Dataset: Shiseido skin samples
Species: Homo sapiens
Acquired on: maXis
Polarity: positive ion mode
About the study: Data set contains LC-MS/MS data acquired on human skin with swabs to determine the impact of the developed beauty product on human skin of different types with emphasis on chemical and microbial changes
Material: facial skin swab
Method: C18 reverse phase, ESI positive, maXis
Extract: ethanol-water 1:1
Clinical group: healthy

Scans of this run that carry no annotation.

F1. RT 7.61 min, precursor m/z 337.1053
337.103 (100), 335.257 (23), 303.313 (14), 257.248 (13), 319.277 (12), 319.207 (11), 313.203 (7), 317.277 (4), 181.101 (3), 295.362 (3)

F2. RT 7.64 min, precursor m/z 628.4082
628.405 (100), 626.417 (13), 625.934 (10), 394.780 (9), 617.398 (7), 283.263 (7), 177.116 (7), 151.111 (6), 625.427 (6), 611.461 (6)

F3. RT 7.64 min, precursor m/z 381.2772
381.275 (100), 318.344 (7), 349.160 (7), 260.069 (6), 379.276 (6), 291.264 (5), 377.214 (3), 349.221 (2)

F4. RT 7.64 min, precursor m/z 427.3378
427.339 (100), 425.282 (20), 248.935 (14), 338.158 (13), 167.075 (9), 312.184 (9), 405.149 (9), 167.107 (9), 365.793 (9), 324.321 (8)

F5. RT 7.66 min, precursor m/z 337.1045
337.103 (100), 148.962 (12), 290.868 (11), 216.849 (8), 254.835 (7), 335.089 (5)

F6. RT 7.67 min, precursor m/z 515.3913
515.391 (100), 185.101 (25), 513.345 (20), 167.022 (16), 296.106 (15), 175.107 (14), 177.123 (13), 465.332 (13), 436.788 (13), 398.342 (12)

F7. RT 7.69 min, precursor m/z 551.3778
133.087 (100), 537.992 (52), 98.105 (46), 549.375 (46), 539.496 (45), 89.056 (45), 225.262 (45), 226.214 (41), 537.012 (40), 154.172 (38)

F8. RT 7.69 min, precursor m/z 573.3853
89.096 (100), 305.246 (97), 268.084 (90), 506.816 (81), 527.986 (78), 529.505 (78), 548.332 (75), 470.650 (73), 207.873 (73), 571.365 (65)

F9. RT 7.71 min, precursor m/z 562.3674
562.370 (100), 507.283 (10), 279.904 (10), 486.356 (10), 439.757 (9), 551.387 (8), 169.080 (8), 559.896 (8), 177.117 (7), 265.245 (7)

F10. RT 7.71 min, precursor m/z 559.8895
101.067 (100), 133.087 (98), 326.896 (87), 194.119 (86), 213.132 (83), 507.275 (82), 191.107 (71), 193.092 (66), 443.359 (65), 530.295 (64)

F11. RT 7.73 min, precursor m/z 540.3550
540.352 (100), 498.480 (23), 537.458 (19), 283.252 (18), 282.281 (18), 207.210 (18), 538.387 (17), 241.246 (16), 265.078 (16), 299.309 (15)

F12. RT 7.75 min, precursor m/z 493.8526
133.086 (100), 373.221 (98), 485.337 (92), 188.103 (70), 85.100 (63), 177.111 (59), 89.060 (56), 481.266 (55), 485.833 (49), 210.126 (46)

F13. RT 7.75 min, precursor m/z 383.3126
383.315 (100), 360.191 (10), 341.233 (7), 164.996 (7), 190.012 (6), 132.995 (6), 381.297 (6), 171.033 (6), 358.194 (6), 239.123 (6)

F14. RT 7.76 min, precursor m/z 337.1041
190.905 (100), 273.137 (98), 318.242 (80), 203.021 (66), 279.158 (57), 334.171 (41), 188.828 (21), 207.083 (11)

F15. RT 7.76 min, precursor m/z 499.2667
496.329 (100), 499.264 (70), 496.834 (51), 227.130 (44), 497.351 (42), 245.134 (39), 483.384 (24), 313.271 (20), 202.177 (10), 144.084 (10)

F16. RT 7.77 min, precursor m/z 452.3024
452.300 (100), 89.057 (5), 269.296 (5), 156.180 (5), 449.792 (4), 434.827 (4), 133.084 (4), 283.172 (3), 239.159 (3), 441.827 (3)

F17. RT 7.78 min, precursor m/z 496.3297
397.327 (100), 493.851 (59), 302.005 (54), 411.294 (47), 485.841 (46), 234.094 (42), 357.148 (42), 175.097 (39), 419.226 (36), 487.357 (36)

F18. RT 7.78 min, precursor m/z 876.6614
876.662 (100), 177.113 (14), 133.087 (12), 859.641 (8), 313.321 (6), 334.873 (5), 307.145 (4), 307.184 (4), 499.260 (4), 345.861 (4)

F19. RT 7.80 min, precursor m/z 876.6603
876.656 (100), 779.543 (9), 133.073 (8), 757.252 (8), 159.099 (7), 133.089 (7), 762.280 (7), 503.029 (7), 384.785 (6), 695.914 (6)

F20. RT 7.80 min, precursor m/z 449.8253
133.088 (100), 232.127 (100), 89.062 (90), 278.722 (71), 433.259 (67), 125.130 (65), 113.141 (62), 264.804 (61), 439.330 (58), 318.186 (58)

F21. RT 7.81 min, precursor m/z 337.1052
337.105 (100), 184.889 (13), 212.062 (13), 97.067 (13), 275.135 (9), 319.278 (8)

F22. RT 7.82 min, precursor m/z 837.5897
837.589 (100), 834.639 (2), 833.641 (1)

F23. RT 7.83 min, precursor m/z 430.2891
430.288 (100), 261.201 (20), 161.079 (15), 221.019 (14), 353.298 (12), 427.793 (11), 407.306 (9), 381.719 (9), 428.201 (8), 317.095 (7)

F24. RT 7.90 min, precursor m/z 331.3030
123.072 (100), 252.819 (86), 149.054 (85), 311.273 (85), 162.906 (75), 314.306 (73), 313.292 (70), 231.217 (68), 117.069 (34)

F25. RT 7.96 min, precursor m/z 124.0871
124.087 (100), 107.060 (4)

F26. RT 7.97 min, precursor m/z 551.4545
538.006 (100), 537.020 (86), 353.262 (82), 549.374 (79), 488.711 (72), 89.054 (62), 348.721 (59), 322.864 (58), 191.107 (55), 245.178 (51)

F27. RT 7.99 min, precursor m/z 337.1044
337.109 (100), 335.171 (33), 272.863 (18), 194.032 (16), 335.245 (14), 184.884 (13), 278.901 (12), 320.154 (11), 185.129 (5)

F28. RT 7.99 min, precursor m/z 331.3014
331.302 (100), 109.105 (20), 129.092 (19), 118.077 (18), 111.114 (18), 127.096 (16), 217.075 (15), 313.309 (15), 131.090 (13), 314.306 (13)

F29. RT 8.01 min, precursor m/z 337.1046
337.107 (100), 151.096 (38), 239.120 (28), 331.872 (27), 321.319 (24), 329.900 (23), 175.160 (22), 95.086 (17), 334.269 (10), 329.374 (5)

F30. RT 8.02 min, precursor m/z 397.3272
397.330 (100), 240.983 (6), 95.086 (5), 296.294 (4), 261.104 (4), 317.303 (4), 330.031 (4), 395.300 (3), 381.829 (3), 217.086 (2)

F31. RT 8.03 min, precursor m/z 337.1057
337.102 (100), 249.220 (16), 80.943 (15), 195.135 (12), 237.946 (9), 225.188 (8)

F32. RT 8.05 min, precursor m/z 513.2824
513.283 (100), 393.336 (20), 211.091 (12), 136.138 (9), 191.176 (9), 319.271 (7), 207.100 (7), 494.249 (7), 454.337 (6), 379.312 (6)

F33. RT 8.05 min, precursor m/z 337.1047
337.105 (100), 316.191 (14), 335.142 (13), 281.057 (11), 270.882 (11), 151.091 (10), 321.228 (10), 327.969 (9), 279.155 (6), 308.911 (5)

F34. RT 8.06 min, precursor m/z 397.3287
397.326 (100), 199.178 (24), 161.133 (21), 261.185 (19), 153.094 (18), 226.119 (17), 148.052 (17), 199.073 (15), 382.417 (14), 333.946 (10)

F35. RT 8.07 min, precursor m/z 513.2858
393.332 (100), 511.404 (96), 117.091 (92), 140.068 (92), 370.852 (82), 142.934 (74), 458.194 (72), 311.262 (67), 269.094 (64), 511.167 (64)

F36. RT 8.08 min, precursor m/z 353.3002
353.300 (100), 331.300 (28), 351.282 (19), 332.300 (14), 313.284 (12), 226.954 (11), 217.079 (9), 311.871 (9), 338.129 (4), 314.688 (4)

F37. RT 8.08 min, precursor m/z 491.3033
411.344 (100), 412.341 (31), 393.342 (24), 324.249 (12), 362.059 (11), 322.866 (10), 227.179 (9), 472.141 (9), 358.796 (9), 491.300 (9)

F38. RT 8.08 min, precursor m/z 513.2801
513.283 (100), 511.391 (68), 393.338 (51), 195.029 (32), 446.772 (29), 90.056 (22), 510.394 (22), 327.837 (20), 225.111 (18), 510.334 (18)

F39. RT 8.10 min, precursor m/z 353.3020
353.299 (100), 331.306 (24), 351.190 (14), 351.283 (12), 177.115 (12), 145.105 (11), 205.080 (11), 131.090 (9)

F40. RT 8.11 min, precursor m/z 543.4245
543.418 (100), 510.521 (20), 252.206 (19), 288.215 (16), 518.310 (14), 311.867 (13), 508.835 (13), 254.191 (12), 224.175 (12), 537.986 (11)

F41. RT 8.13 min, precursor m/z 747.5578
747.557 (100), 176.070 (5), 686.797 (4), 708.463 (4), 233.177 (3), 373.238 (3), 231.146 (3), 486.260 (3), 648.437 (3), 205.198 (3)

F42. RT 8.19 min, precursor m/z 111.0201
109.018 (100), 100.007 (59), 97.009 (50), 101.009 (46), 100.022 (45), 88.002 (39)

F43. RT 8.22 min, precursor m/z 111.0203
100.014 (100), 97.009 (45)

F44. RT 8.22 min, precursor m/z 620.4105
620.411 (100), 617.930 (9), 291.938 (8), 133.084 (6), 89.060 (5), 609.914 (5), 117.104 (5), 449.149 (4), 492.427 (4), 331.171 (4)

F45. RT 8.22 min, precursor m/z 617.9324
617.928 (100), 615.391 (68), 419.226 (56), 175.104 (52), 131.072 (48), 327.201 (46), 451.385 (45), 375.217 (43), 507.570 (43), 449.327 (42)

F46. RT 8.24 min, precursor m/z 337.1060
337.105 (100), 335.219 (14), 115.117 (13), 296.154 (11), 303.980 (10), 335.252 (10), 315.020 (9), 306.960 (7), 335.124 (5)

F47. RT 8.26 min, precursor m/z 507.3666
507.364 (100), 251.125 (28), 505.397 (24), 300.849 (21), 390.889 (20), 487.804 (19), 225.108 (17), 423.793 (17), 471.794 (15), 502.007 (14)

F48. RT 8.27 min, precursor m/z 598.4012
598.400 (100), 328.000 (24), 377.208 (23), 587.411 (19), 451.307 (17), 312.302 (16), 491.329 (16), 445.768 (15), 329.206 (15), 493.986 (13)

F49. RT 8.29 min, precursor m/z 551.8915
133.087 (100), 543.387 (93), 89.057 (91), 551.889 (84), 543.883 (75), 538.000 (67), 341.353 (65), 537.502 (53), 527.995 (50), 83.084 (46)

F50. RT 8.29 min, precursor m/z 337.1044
337.101 (100), 169.199 (16), 335.194 (16), 335.225 (15), 306.868 (11), 290.870 (9), 197.114 (7), 329.802 (5)

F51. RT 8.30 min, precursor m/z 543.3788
177.109 (100), 222.155 (55), 284.820 (50), 485.299 (48), 287.053 (42), 541.341 (41), 354.226 (40), 133.087 (39), 329.269 (38), 385.375 (35)

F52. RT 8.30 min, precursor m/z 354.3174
354.319 (100), 331.304 (84), 95.015 (34), 184.884 (32), 297.067 (32), 221.070 (30), 320.861 (30), 328.942 (28), 332.284 (28), 349.320 (25)

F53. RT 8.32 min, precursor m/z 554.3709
554.367 (100), 543.876 (44), 117.090 (33), 115.968 (26), 184.887 (25), 118.977 (24), 539.316 (22), 239.238 (19), 551.649 (19), 371.199 (19)

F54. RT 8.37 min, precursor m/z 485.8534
477.345 (100), 391.207 (99), 377.219 (77), 95.059 (77), 184.885 (75), 90.065 (73), 177.113 (63), 469.410 (59), 478.341 (58), 86.106 (57)

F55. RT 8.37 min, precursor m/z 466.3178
466.318 (100), 419.370 (21), 177.113 (21), 210.120 (20), 329.185 (17), 90.084 (17), 239.146 (15), 183.109 (14), 388.732 (13), 149.028 (12)

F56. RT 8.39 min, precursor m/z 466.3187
466.317 (100), 422.246 (25), 274.971 (22), 284.811 (22), 445.360 (21), 123.122 (20), 331.112 (19), 329.199 (19), 300.861 (18), 410.740 (18)

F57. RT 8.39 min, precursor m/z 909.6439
909.648 (100), 440.111 (5), 694.466 (5), 441.710 (4), 512.437 (4), 263.167 (4), 437.329 (4), 907.714 (3), 447.303 (3), 468.106 (3)

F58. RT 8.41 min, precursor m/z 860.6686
190.909 (100), 860.680 (95), 840.827 (57), 178.119 (53), 198.235 (53), 277.210 (53), 857.188 (48), 743.974 (47), 516.847 (45), 689.542 (45)

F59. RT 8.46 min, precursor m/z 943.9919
943.989 (100), 190.898 (13), 776.519 (10), 880.392 (10), 448.332 (9), 660.471 (9), 777.592 (9), 846.641 (9), 184.887 (8), 286.809 (8)

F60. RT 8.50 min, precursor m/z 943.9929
943.982 (100), 824.803 (11), 941.632 (11), 483.372 (10), 898.497 (9), 419.239 (9), 942.259 (8), 337.320 (8), 806.885 (8), 778.485 (7)

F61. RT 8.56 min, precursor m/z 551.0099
469.389 (100), 536.999 (39), 535.461 (31), 528.991 (27), 528.007 (23), 470.386 (23), 537.958 (20), 536.465 (20), 434.939 (15), 527.950 (15)

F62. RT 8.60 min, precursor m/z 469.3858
359.026 (100), 303.825 (89), 425.824 (86), 349.190 (63), 203.060 (62), 467.400 (61), 205.988 (57), 284.818 (38), 464.318 (33), 422.450 (16)

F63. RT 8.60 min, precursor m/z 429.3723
150.068 (100), 101.073 (86), 200.149 (74), 162.903 (62), 324.341 (61), 393.351 (61), 289.079 (60), 261.105 (51), 239.082 (44), 203.152 (42)

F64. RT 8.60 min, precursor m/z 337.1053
337.107 (100), 165.921 (22), 101.061 (14), 252.883 (14), 190.124 (14), 200.960 (13), 291.034 (10), 335.211 (10)

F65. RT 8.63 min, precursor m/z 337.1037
337.103 (100), 268.152 (14), 335.212 (12), 303.310 (11), 157.118 (11), 321.094 (10), 219.108 (10), 322.239 (10), 335.276 (8), 190.900 (5)

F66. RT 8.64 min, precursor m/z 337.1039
337.106 (100), 225.218 (21), 266.193 (19), 335.195 (19), 137.061 (17), 263.156 (16), 169.157 (15), 331.886 (15), 288.869 (13)

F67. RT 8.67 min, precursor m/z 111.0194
100.016 (100), 100.031 (72), 100.958 (11)

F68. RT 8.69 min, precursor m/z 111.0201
99.511 (100), 109.020 (51), 93.040 (46), 94.528 (29), 100.526 (11)

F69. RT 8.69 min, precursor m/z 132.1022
86.094 (100), 132.104 (53), 87.101 (41), 118.975 (40), 98.963 (24)

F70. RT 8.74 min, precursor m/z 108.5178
99.514 (100)

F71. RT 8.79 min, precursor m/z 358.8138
190.902 (100), 163.074 (42), 352.863 (21), 123.076 (18), 357.191 (15), 340.889 (7), 83.034 (3)

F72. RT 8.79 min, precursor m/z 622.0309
622.029 (100), 540.013 (28), 289.944 (23), 244.925 (19), 309.959 (17), 308.994 (17), 255.162 (16), 543.398 (15), 369.122 (14), 276.162 (13)

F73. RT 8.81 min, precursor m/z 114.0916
114.090 (100), 97.083 (11)

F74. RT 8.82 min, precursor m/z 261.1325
261.130 (100), 184.098 (72), 179.104 (33), 202.897 (31), 220.070 (22), 172.086 (22)

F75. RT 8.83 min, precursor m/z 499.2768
499.274 (100), 497.392 (7), 284.816 (7), 362.008 (7), 342.768 (7), 497.275 (6), 445.039 (6), 231.877 (6), 162.905 (5), 329.804 (5)

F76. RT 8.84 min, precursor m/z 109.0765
109.076 (100), 100.022 (36)

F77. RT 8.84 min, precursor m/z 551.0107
527.982 (100), 503.336 (95), 536.985 (82), 153.161 (67), 504.337 (60), 538.032 (60), 503.851 (58), 535.551 (56), 256.961 (55), 345.868 (55)

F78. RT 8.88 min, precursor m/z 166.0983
166.101 (100), 135.059 (27), 124.086 (20), 123.090 (16), 125.090 (15)

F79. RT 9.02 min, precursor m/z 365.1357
365.139 (100), 348.269 (31), 184.887 (30), 190.907 (24), 242.842 (24), 159.080 (21), 305.999 (19), 311.156 (17), 214.838 (17), 325.127 (16)

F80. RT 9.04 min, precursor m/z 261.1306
261.133 (100), 184.105 (14)

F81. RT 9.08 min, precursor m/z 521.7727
190.903 (100), 191.900 (28), 308.832 (20), 243.176 (16), 251.045 (13), 189.037 (13), 168.935 (12), 310.835 (11), 339.028 (11), 291.832 (10)

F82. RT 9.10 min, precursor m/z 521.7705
190.904 (100), 191.897 (68), 379.230 (29), 208.906 (24), 351.949 (23), 287.952 (22), 412.738 (21), 359.811 (20), 519.394 (18), 383.178 (18)

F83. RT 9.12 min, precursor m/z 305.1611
107.071 (100), 281.894 (72), 220.872 (68), 262.895 (57), 287.122 (52), 281.865 (51), 261.892 (49), 82.945 (43), 218.881 (32), 279.899 (32)

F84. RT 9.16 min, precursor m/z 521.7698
190.901 (100), 155.050 (20), 208.917 (20), 358.821 (17), 291.828 (17), 148.977 (17), 351.063 (14), 480.095 (13), 352.263 (13), 519.283 (12)

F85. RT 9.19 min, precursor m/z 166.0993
124.085 (100), 166.099 (91)

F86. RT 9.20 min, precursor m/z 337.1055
337.105 (100), 319.289 (6), 320.085 (6), 322.178 (5), 190.898 (5), 334.167 (4), 335.183 (3)

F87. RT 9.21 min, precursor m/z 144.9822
144.980 (100), 121.968 (100), 99.065 (15), 123.969 (14), 122.982 (9), 122.093 (7)

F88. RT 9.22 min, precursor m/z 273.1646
273.168 (100), 80.959 (20), 164.083 (19), 271.119 (17), 202.121 (16), 271.313 (16), 106.084 (13), 265.009 (12), 254.972 (11), 231.865 (3)

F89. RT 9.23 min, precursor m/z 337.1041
337.103 (100), 151.096 (12), 267.168 (11), 165.123 (8), 311.982 (7), 290.981 (5), 198.859 (4), 335.296 (3), 335.345 (2)

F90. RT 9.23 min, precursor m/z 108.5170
99.512 (100)

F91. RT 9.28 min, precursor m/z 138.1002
138.103 (100), 108.068 (30)

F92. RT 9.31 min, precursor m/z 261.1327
227.121 (100), 202.082 (91), 217.160 (82), 259.142 (73), 259.107 (61), 204.064 (39)

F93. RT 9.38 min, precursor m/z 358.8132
190.904 (100), 163.073 (74), 123.079 (33), 222.117 (33), 190.947 (32), 249.166 (31), 257.101 (26), 330.181 (23), 107.967 (22), 331.140 (22)

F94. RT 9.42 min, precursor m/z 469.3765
469.378 (100), 290.831 (12), 225.072 (8), 457.883 (8), 158.964 (8), 355.111 (8), 375.135 (6), 301.134 (6), 287.169 (6), 285.279 (5)

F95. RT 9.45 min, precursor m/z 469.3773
469.382 (100), 287.171 (20), 467.347 (17), 266.194 (14), 298.886 (12), 302.886 (9), 401.201 (8), 302.822 (7), 420.800 (7), 276.947 (6)

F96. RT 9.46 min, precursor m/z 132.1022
132.100 (100), 86.094 (20), 99.862 (13), 111.016 (4)

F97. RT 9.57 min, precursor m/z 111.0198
100.955 (100)

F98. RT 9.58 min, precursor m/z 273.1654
193.148 (100)

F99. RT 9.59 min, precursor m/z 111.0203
109.020 (100), 102.953 (50)

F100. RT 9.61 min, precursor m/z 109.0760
109.075 (100), 93.048 (11)

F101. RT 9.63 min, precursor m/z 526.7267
190.906 (100), 142.939 (47), 486.977 (45), 361.156 (40), 200.857 (31), 342.773 (30), 468.988 (30), 210.074 (29), 446.719 (28), 122.057 (27)

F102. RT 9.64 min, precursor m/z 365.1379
365.134 (100), 363.157 (24), 176.984 (16), 226.951 (14), 311.180 (12), 296.972 (11), 123.116 (10), 349.255 (8), 305.169 (6)

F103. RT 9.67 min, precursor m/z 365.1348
365.137 (100), 283.992 (40), 176.982 (37), 116.972 (32), 223.974 (28), 263.018 (19), 363.219 (16)

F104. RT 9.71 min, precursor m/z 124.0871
124.087 (100), 83.062 (2)

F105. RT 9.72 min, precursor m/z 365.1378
365.136 (100), 231.093 (23), 226.972 (20), 169.101 (19), 322.046 (19), 158.963 (16), 240.089 (14), 260.999 (13), 222.966 (12), 184.988 (12)

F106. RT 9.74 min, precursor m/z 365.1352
365.131 (100), 158.963 (29), 151.072 (24), 347.318 (20), 237.062 (19), 348.322 (19), 196.867 (18), 307.157 (18), 198.858 (16), 362.683 (15)

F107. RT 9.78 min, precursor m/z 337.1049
337.104 (100), 80.951 (8), 335.181 (8), 162.906 (7), 335.229 (7), 170.153 (7), 270.984 (7), 203.061 (7), 279.086 (6), 101.059 (6)

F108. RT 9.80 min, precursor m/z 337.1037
337.106 (100), 158.963 (5), 260.855 (3), 335.213 (3), 264.108 (3), 252.965 (3), 335.167 (2)

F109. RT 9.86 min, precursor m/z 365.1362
365.134 (100), 343.978 (12)

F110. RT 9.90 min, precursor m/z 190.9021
165.124 (100), 163.902 (80), 151.068 (65), 144.983 (52), 156.948 (52), 108.904 (48)

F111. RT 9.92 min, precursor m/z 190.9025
190.903 (100), 125.082 (65)

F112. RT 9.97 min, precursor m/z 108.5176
98.014 (100), 106.014 (61), 88.022 (44), 97.028 (38), 87.002 (33), 107.013 (20), 96.011 (17), 97.011 (16), 89.957 (15), 90.968 (15)

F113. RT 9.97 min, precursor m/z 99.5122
79.018 (100), 97.027 (83), 88.022 (69), 97.010 (52), 98.005 (30), 87.001 (30), 79.000 (24), 74.939 (23), 76.963 (18), 88.007 (15)

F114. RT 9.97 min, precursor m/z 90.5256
79.018 (100), 88.024 (93), 80.020 (16), 78.984 (13), 88.070 (5), 88.112 (2)

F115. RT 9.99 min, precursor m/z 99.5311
88.025 (100), 97.028 (97), 79.017 (83), 87.003 (37), 96.010 (22), 97.009 (21), 91.025 (18), 88.004 (13), 98.007 (10), 89.019 (9)

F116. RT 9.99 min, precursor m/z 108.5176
90.947 (100), 87.000 (46), 89.975 (44), 96.007 (32), 77.998 (28), 99.012 (22), 87.048 (11), 99.048 (11), 95.010 (4)

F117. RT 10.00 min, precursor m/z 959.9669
959.958 (100), 886.361 (10), 956.643 (8), 351.650 (8), 760.888 (8), 300.169 (7), 832.492 (6), 601.941 (6), 507.296 (6), 700.352 (6)
